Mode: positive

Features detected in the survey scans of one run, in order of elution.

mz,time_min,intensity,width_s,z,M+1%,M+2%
118.945,0.06,1.1e1,3,-,-,-
115.965,0.08,7.1e0,4,-,-,-
111.021,0.11,7.1e0,4,-,-,-
195.912,0.14,1.0e1,6,-,-,-
107.956,0.14,1.0e1,8,-,-,-
102.091,0.15,8.1e0,10,-,-,-
142.966,0.16,1.5e1,6,-,-,-
139.965,0.17,1.1e1,4,-,-,-
114.969,0.19,1.3e1,7,-,-,-
139.024,0.19,7.1e0,4,-,-,-
135.945,0.20,1.2e1,5,-,-,-
128.954,0.22,4.2e1,4,-,-,-
102.014,0.22,1.0e1,9,-,-,-
158.006,0.24,1.9e1,16,-,-,-
186.957,0.26,2.3e1,3,-,-,-
263.867,0.26,7.1e0,5,-,-,-
118.943,0.28,1.1e1,6,-,-,-
143.960,0.29,1.9e1,16,-,-,-
262.850,0.30,6.1e0,4,-,-,-
241.891,0.32,8.1e0,4,-,-,-
114.972,0.36,1.4e1,4,-,-,-
139.964,0.40,1.6e1,4,-,-,-
112.964,0.41,1.4e1,4,-,-,-
113.966,0.42,5.4e1,19,-,-,-
186.955,0.43,2.2e1,3,-,-,-
281.052,0.43,1.0e1,4,-,-,-
241.882,0.43,7.1e0,2,-,-,-
139.027,0.45,9.0e0,2,-,-,-
145.931,0.46,2.4e1,4,-,-,-
163.944,0.48,1.1e1,5,-,-,-
107.953,0.48,8.1e0,7,-,-,-
128.952,0.50,3.7e1,12,-,-,-
143.962,0.50,2.3e1,10,-,-,-
118.942,0.52,1.5e1,3,-,-,-
115.964,0.52,7.1e0,3,-,-,-
112.958,0.54,1.4e1,8,-,-,-
106.989,0.55,8.0e0,5,-,-,-
258.886,0.58,1.4e1,5,-,-,-
135.949,0.59,1.8e1,4,-,-,-
153.956,0.59,6.1e0,3,-,-,-
102.015,0.60,1.3e1,9,-,-,-
107.951,0.60,7.6e0,4,-,-,-
118.946,0.61,1.3e1,5,-,-,-
262.865,0.61,9.1e0,5,-,-,-
130.969,0.64,3.9e1,7,-,-,-
111.029,0.64,8.1e0,2,-,-,-
128.950,0.65,3.3e1,4,-,-,-
113.963,0.66,4.9e1,4,-,-,-
139.964,0.66,1.3e1,11,-,-,-
146.167,0.68,3.6e1,5,-,-,-
117.948,0.70,4.2e1,4,-,-,-
442.874,0.70,3.9e1,4,-,-,-
105.004,0.70,3.8e1,4,-,-,-
451.904,0.70,2.9e1,3,-,-,-
582.888,0.70,2.6e1,2,-,-,-
125.037,0.70,1.0e1,3,-,-,-
528.879,0.71,5.4e1,3,-,-,-
386.919,0.71,4.4e1,2,-,-,-
256.944,0.71,4.3e1,3,-,-,-
610.887,0.71,4.3e1,3,-,-,-
483.848,0.71,3.1e1,3,-,-,-
152.039,0.71,2.9e1,4,-,-,-
242.000,0.71,2.8e1,4,-,-,-
584.882,0.71,2.4e1,3,-,-,-
242.924,0.71,8.1e0,4,-,-,-
215.915,0.72,5.3e1,3,-,-,-
556.849,0.72,5.1e1,3,-,-,-
123.041,0.72,3.7e1,4,-,-,-
497.912,0.72,3.6e1,3,-,-,-
297.946,0.72,2.7e1,4,-,-,-
685.805,0.72,1.7e1,4,-,-,-
113.016,0.73,1.9e1,3,-,-,-
530.755,0.78,4.6e1,3,-,-,-
1222.394,0.79,5.2e1,2,-,-,-
336.949,0.84,4.1e1,3,-,-,-
215.020,0.85,4.6e1,4,-,-,-
298.995,0.85,4.4e1,3,-,-,-
223.976,0.85,2.9e1,3,-,-,-
608.770,0.85,2.6e1,3,-,-,-
203.054,0.87,4.7e1,3,-,-,-
118.086,0.87,4.7e1,3,-,-,-
264.022,0.92,4.9e1,5,-,-,-
255.106,0.93,2.3e1,3,-,-,-
106.049,0.93,2.0e1,4,-,-,-
115.041,0.94,4.1e1,3,-,-,-
618.241,0.94,3.1e1,3,-,-,-
1660.011,0.94,2.9e1,2,-,-,-
1571.474,0.94,2.0e1,2,-,-,-
475.175,0.94,2.0e1,3,-,-,-
441.098,0.95,4.2e1,3,-,-,-
337.079,0.95,3.9e1,2,-,-,-
146.094,0.95,3.4e1,3,-,-,-
133.058,0.95,1.9e1,4,-,-,-
381.550,0.96,3.4e1,3,-,-,-
360.147,0.96,3.3e1,4,-,-,-
293.074,0.96,2.9e1,4,-,-,-
561.220,0.96,2.2e1,2,-,-,-
265.018,0.96,4.6e1,5,-,-,-
261.045,0.97,4.8e1,3,-,-,-
777.119,0.97,4.4e1,4,-,-,-
775.137,0.97,3.2e1,6,-,-,-
322.086,0.97,2.9e1,5,-,-,-
708.220,0.97,2.7e1,3,-,-,-
643.165,0.98,4.2e1,4,-,-,-
455.004,0.98,4.1e1,5,-,-,-
805.173,0.98,3.8e1,5,-,-,-
414.053,0.98,3.2e1,9,-,-,-
1202.223,0.98,2.9e1,3,-,-,-
354.098,0.98,2.7e1,3,-,-,-
451.044,0.98,2.5e1,6,-,-,-
1240.173,0.98,2.4e1,3,-,-,-
1559.297,0.98,1.5e1,4,-,-,-
799.125,0.99,3.6e1,4,-,-,-
1239.200,0.99,3.0e1,5,-,-,-
553.051,0.99,2.6e1,3,-,-,-
839.123,0.99,2.5e1,4,-,-,-
1133.172,0.99,9.1e0,4,-,-,-
489.193,1.00,5.4e1,5,-,-,-
836.129,1.00,4.2e1,6,-,-,-
1216.175,1.00,2.1e1,4,-,-,-
861.110,1.01,3.2e1,4,-,-,-
273.078,1.01,1.0e1,6,-,-,-
874.066,1.01,2.9e1,4,-,-,-
462.190,1.01,1.5e1,5,-,-,-
912.031,1.01,1.2e1,3,-,-,-
116.036,1.01,1.0e1,8,-,-,-
463.057,1.02,2.3e1,4,-,-,-
133.062,1.02,1.5e1,4,-,-,-
889.030,1.02,1.4e1,2,-,-,-
495.009,1.04,4.4e1,8,-,-,-
487.040,1.04,1.9e1,4,-,-,-
157.017,1.05,2.9e1,9,-,-,-
533.075,1.05,1.4e1,4,-,-,-
285.921,1.07,1.2e1,3,-,-,-
362.992,1.07,1.6e1,4,-,-,-
368.000,1.07,1.6e1,6,-,-,-
175.119,1.08,1.8e1,4,-,-,-
210.941,1.08,1.5e1,4,-,-,-
495.004,1.11,2.8e1,6,-,-,-
205.949,1.11,2.3e1,4,-,-,-
293.006,1.11,1.5e1,4,-,-,-
202.952,1.11,8.1e0,4,-,-,-
322.967,1.12,3.1e1,6,-,-,-
157.010,1.12,2.7e1,4,-,-,-
261.043,1.12,2.5e1,3,-,-,-
393.986,1.12,1.8e1,5,-,-,-
113.964,1.12,1.6e1,8,-,-,-
286.925,1.12,1.2e1,6,-,-,-
361.991,1.13,3.2e1,4,-,-,-
157.014,1.13,3.2e1,8,-,-,-
134.047,1.13,2.4e1,3,-,-,-
348.073,1.13,2.1e1,3,-,-,-
106.050,1.13,7.1e0,8,-,-,-
363.000,1.14,3.8e1,6,-,-,-
128.034,1.14,8.1e0,5,-,-,-
177.956,1.14,7.0e0,5,-,-,-
601.060,1.15,1.0e1,4,-,-,-
147.079,1.16,4.4e1,4,-,-,-
189.038,1.16,2.0e1,11,-,-,-
120.070,1.16,1.1e1,3,-,-,-
143.956,1.17,8.1e0,6,-,-,-
157.017,1.18,2.4e1,4,-,-,-
396.034,1.18,3.5e1,9,-,-,-
169.016,1.18,3.1e1,5,-,-,-
276.120,1.19,5.2e1,6,-,-,-
365.100,1.19,4.2e1,4,-,-,-
128.949,1.19,1.8e1,4,-,-,-
244.984,1.19,1.7e1,3,-,-,-
175.115,1.19,1.1e1,5,-,-,-
738.150,1.20,1.0e1,5,-,-,-
347.959,1.21,1.2e1,4,-,-,-
397.041,1.22,1.8e1,5,-,-,-
125.027,1.23,1.3e1,3,-,-,-
306.002,1.23,1.8e1,9,-,-,-
433.014,1.23,1.8e1,3,-,-,-
486.030,1.23,1.1e1,9,-,-,-
141.958,1.25,3.7e1,10,-,-,-
602.059,1.25,1.2e1,4,-,-,-
243.995,1.25,7.1e0,8,-,-,-
517.021,1.25,7.1e0,5,-,-,-
275.995,1.26,4.3e1,7,-,-,-
277.105,1.26,4.1e1,4,-,-,-
111.024,1.27,9.9e0,3,-,-,-
145.050,1.28,1.5e1,4,-,-,-
259.083,1.28,6.1e0,4,-,-,-
383.076,1.29,3.0e1,5,-,-,-
152.056,1.29,2.3e1,6,-,-,-
217.956,1.29,1.4e1,5,-,-,-
136.062,1.30,4.1e1,4,-,-,-
163.069,1.30,7.1e0,3,-,-,-
112.049,1.31,3.1e1,3,-,-,-
109.024,1.31,1.9e1,4,-,-,-
242.558,1.31,1.4e1,3,-,-,-
259.966,1.31,1.1e1,5,-,-,-
601.072,1.31,9.1e0,2,-,-,-
243.982,1.31,8.1e0,4,-,-,-
156.075,1.32,8.1e0,4,-,-,-
463.986,1.32,7.7e0,3,-,-,-
127.039,1.33,2.7e1,11,-,-,-
158.960,1.33,2.6e1,3,-,-,-
143.039,1.33,2.1e1,6,-,-,-
141.017,1.34,1.4e1,3,-,-,-
161.050,1.35,7.1e0,4,-,-,-
130.965,1.36,2.4e1,8,-,-,-
128.949,1.37,2.5e1,6,-,-,-
247.036,1.37,1.6e1,4,-,-,-
306.003,1.37,1.2e1,7,-,-,-
314.964,1.37,8.5e0,5,-,-,-
102.053,1.37,8.1e0,5,-,-,-
189.038,1.38,2.1e1,9,-,-,-
231.003,1.39,1.5e1,3,-,-,-
158.961,1.40,2.1e1,3,-,-,-
268.963,1.40,1.1e1,6,-,-,-
186.971,1.40,1.1e1,5,-,-,-
141.013,1.40,8.1e0,3,-,-,-
286.972,1.40,1.0e1,5,-,-,-
469.959,1.40,8.1e0,6,-,-,-
344.982,1.40,8.1e0,4,-,-,-
129.021,1.42,3.1e1,5,-,-,-
396.040,1.42,1.5e1,5,-,-,-
246.981,1.42,1.4e1,3,-,-,-
287.966,1.42,1.2e1,5,-,-,-
123.051,1.42,9.1e0,5,-,-,-
130.049,1.43,2.8e1,4,-,-,-
261.053,1.43,1.6e1,4,-,-,-
382.992,1.43,9.1e0,3,-,-,-
104.055,1.44,3.9e1,5,-,-,-
148.062,1.44,3.1e1,5,-,-,-
134.040,1.44,1.5e1,5,-,-,-
348.073,1.45,3.0e1,4,-,-,-
434.986,1.45,1.0e1,4,-,-,-
202.961,1.45,9.1e0,4,-,-,-
308.082,1.46,8.0e0,4,-,-,-
397.041,1.46,7.1e0,4,-,-,-
247.037,1.47,8.7e0,4,-,-,-
141.017,1.48,4.1e1,6,-,-,-
128.949,1.49,1.8e1,7,-,-,-
322.072,1.49,1.2e1,6,-,-,-
462.972,1.50,5.0e1,5,1,44,-
405.984,1.50,4.9e1,5,-,-,-
461.979,1.50,3.2e1,4,-,-,-
329.931,1.50,1.5e1,4,-,-,-
464.986,1.51,1.9e1,4,-,-,-
171.032,1.51,8.2e0,3,-,-,-
143.034,1.51,5.3e1,4,-,-,-
222.062,1.51,4.8e1,5,-,-,-
451.992,1.51,2.5e1,5,-,-,-
485.017,1.51,8.1e0,5,-,-,-
147.030,1.52,3.0e1,4,-,-,-
148.060,1.52,2.5e1,5,-,-,-
440.980,1.53,4.0e1,5,-,-,-
247.131,1.53,2.2e1,4,-,-,-
175.018,1.53,1.9e1,7,-,-,-
348.076,1.53,1.7e1,3,-,-,-
157.015,1.54,4.6e1,5,-,-,-
391.980,1.54,3.0e1,3,-,-,-
215.014,1.54,2.8e1,4,-,-,-
492.890,1.54,8.0e0,6,-,-,-
193.024,1.54,6.3e0,4,-,-,-
392.977,1.55,1.0e1,7,-,-,-
335.950,1.56,3.3e1,6,-,-,-
263.958,1.56,2.4e1,8,-,-,-
423.016,1.56,9.1e0,5,-,-,-
364.060,1.56,8.1e0,4,-,-,-
201.958,1.56,3.3e1,4,-,-,-
338.184,1.56,1.3e1,6,-,-,-
426.002,1.56,8.1e0,4,-,-,-
114.973,1.57,1.2e1,4,-,-,-
293.569,1.57,7.1e0,5,-,-,-
338.101,1.58,1.7e1,4,-,-,-
188.088,1.58,1.7e1,4,-,-,-
116.072,1.58,8.1e0,4,-,-,-
130.967,1.59,2.3e1,13,-,-,-
263.013,1.59,1.2e1,7,-,-,-
115.040,1.60,9.1e0,6,-,-,-
287.995,1.60,7.1e0,3,-,-,-
113.964,1.61,3.1e1,17,-,-,-
143.954,1.62,1.1e1,7,-,-,-
396.042,1.62,9.7e0,5,-,-,-
185.952,1.62,6.9e0,6,-,-,-
145.928,1.63,1.0e1,7,-,-,-
381.082,1.65,2.8e1,5,-,-,-
127.042,1.65,1.3e1,8,-,-,-
233.988,1.65,6.1e0,3,-,-,-
228.966,1.66,4.1e1,2,-,-,-
169.010,1.67,9.1e0,3,-,-,-
135.945,1.67,8.1e0,5,-,-,-
104.111,1.67,8.1e0,7,-,-,-
129.021,1.67,1.6e1,3,-,-,-
307.075,1.68,1.5e1,3,-,-,-
143.960,1.70,1.7e1,15,-,-,-
275.996,1.71,1.5e1,4,-,-,-
139.960,1.72,7.1e0,4,-,-,-
186.953,1.75,1.1e1,3,-,-,-
128.954,1.76,3.3e1,9,-,-,-
112.961,1.76,8.1e0,4,-,-,-
115.036,1.76,7.9e0,3,-,-,-
127.038,1.77,1.5e1,7,-,-,-
117.935,1.77,1.2e1,6,-,-,-
111.023,1.78,6.2e0,6,-,-,-
121.067,1.78,3.7e1,6,-,-,-
121.065,1.79,3.9e1,5,-,-,-
229.158,1.79,2.3e1,3,-,-,-
349.044,1.80,1.2e1,3,-,-,-
323.084,1.81,5.4e1,3,-,-,-
130.965,1.82,3.3e1,6,-,-,-
128.955,1.82,2.6e1,4,-,-,-
172.064,1.82,2.5e1,4,-,-,-
115.042,1.82,7.2e0,6,-,-,-
127.041,1.83,1.0e1,6,-,-,-
241.150,1.83,2.5e1,3,-,-,-
130.004,1.84,7.1e0,4,-,-,-
516.101,1.84,7.1e0,4,-,-,-
159.033,1.85,8.1e0,3,-,-,-
116.070,1.86,7.1e0,3,-,-,-
205.035,1.87,3.0e1,7,-,-,-
667.070,1.88,1.8e1,3,-,-,-
112.963,1.88,1.2e1,4,-,-,-
148.056,1.88,1.1e1,6,-,-,-
355.076,1.89,5.0e1,3,-,-,-
166.061,1.89,4.6e1,4,-,-,-
152.057,1.89,5.2e1,3,-,-,-
189.958,1.89,4.6e1,4,-,-,-
290.980,1.89,4.5e1,3,-,-,-
666.059,1.89,2.4e1,4,-,-,-
102.022,1.89,1.5e1,5,-,-,-
199.941,1.89,1.4e1,5,-,-,-
245.984,1.89,8.9e0,2,-,-,-
201.989,1.89,8.4e0,3,-,-,-
189.002,1.90,1.2e1,5,-,-,-
241.157,1.91,3.8e1,3,-,-,-
279.103,1.91,1.0e1,4,-,-,-
142.050,1.92,2.1e1,4,-,-,-
114.971,1.92,1.2e1,5,-,-,-
322.596,1.92,8.5e0,4,-,-,-
186.965,1.93,1.3e1,5,-,-,-
145.930,1.93,9.1e0,5,-,-,-
155.976,1.94,7.1e0,4,-,-,-
169.014,1.94,3.4e1,4,-,-,-
538.106,1.95,7.1e0,5,-,-,-
260.163,1.98,3.3e1,4,-,-,-
186.958,1.98,1.6e1,3,-,-,-
242.151,1.98,8.1e0,2,-,-,-
121.065,1.99,1.5e1,5,-,-,-
680.183,1.99,7.1e0,4,-,-,-
130.968,2.00,3.4e1,4,-,-,-
229.153,2.00,2.7e1,9,-,-,-
111.020,2.02,1.4e1,6,-,-,-
139.022,2.02,9.6e0,3,-,-,-
116.070,2.03,2.6e1,3,-,-,-
111.975,2.03,7.1e0,3,-,-,-
516.230,2.05,1.2e1,3,-,-,-
114.968,2.05,1.0e1,4,-,-,-
133.105,2.05,4.6e1,4,-,-,-
102.012,2.06,1.2e1,4,-,-,-
186.073,2.07,1.6e1,3,-,-,-
186.958,2.10,1.8e1,9,-,-,-
261.048,2.10,1.0e1,3,-,-,-
128.951,2.11,4.2e1,13,-,-,-
239.106,2.11,1.5e1,4,-,-,-
143.117,2.11,7.1e0,3,-,-,-
334.158,2.13,5.1e1,3,-,-,-
114.964,2.13,1.3e1,6,-,-,-
241.160,2.14,2.0e1,5,-,-,-
143.961,2.14,8.1e0,5,-,-,-
112.957,2.15,1.0e1,7,-,-,-
111.019,2.16,1.3e1,6,-,-,-
158.004,2.18,1.9e1,6,-,-,-
307.074,2.19,1.0e1,5,-,-,-
114.053,2.19,7.6e0,4,-,-,-
115.969,2.20,9.1e0,3,-,-,-
139.992,2.20,6.1e0,6,-,-,-
143.959,2.21,1.3e1,5,-,-,-
142.962,2.21,6.1e0,3,-,-,-
130.966,2.22,4.3e1,12,-,-,-
221.099,2.22,1.5e1,3,-,-,-
102.018,2.22,1.1e1,5,-,-,-
275.111,2.26,1.6e1,5,-,-,-
114.971,2.27,1.7e1,5,-,-,-
111.989,2.27,1.0e1,4,-,-,-
268.106,2.27,7.5e0,4,-,-,-
322.076,2.27,7.1e0,5,-,-,-
117.935,2.29,1.0e1,4,-,-,-
158.005,2.30,2.9e1,3,-,-,-
102.015,2.30,9.6e0,4,-,-,-
157.034,2.31,8.1e0,5,-,-,-
130.008,2.32,1.2e1,11,-,-,-
112.952,2.32,9.2e0,7,-,-,-
189.123,2.33,3.0e1,4,-,-,-
140.046,2.33,1.1e1,4,-,-,-
283.135,2.34,2.6e1,3,-,-,-
156.975,2.35,1.0e1,3,-,-,-
117.931,2.35,8.2e0,5,-,-,-
203.052,2.36,1.2e1,4,-,-,-
353.999,2.36,7.1e0,4,-,-,-
215.137,2.37,1.7e1,3,-,-,-
182.976,2.37,7.1e0,3,-,-,-
139.032,2.38,1.2e1,4,-,-,-
179.050,2.41,2.0e1,4,-,-,-
162.024,2.41,8.1e0,6,-,-,-
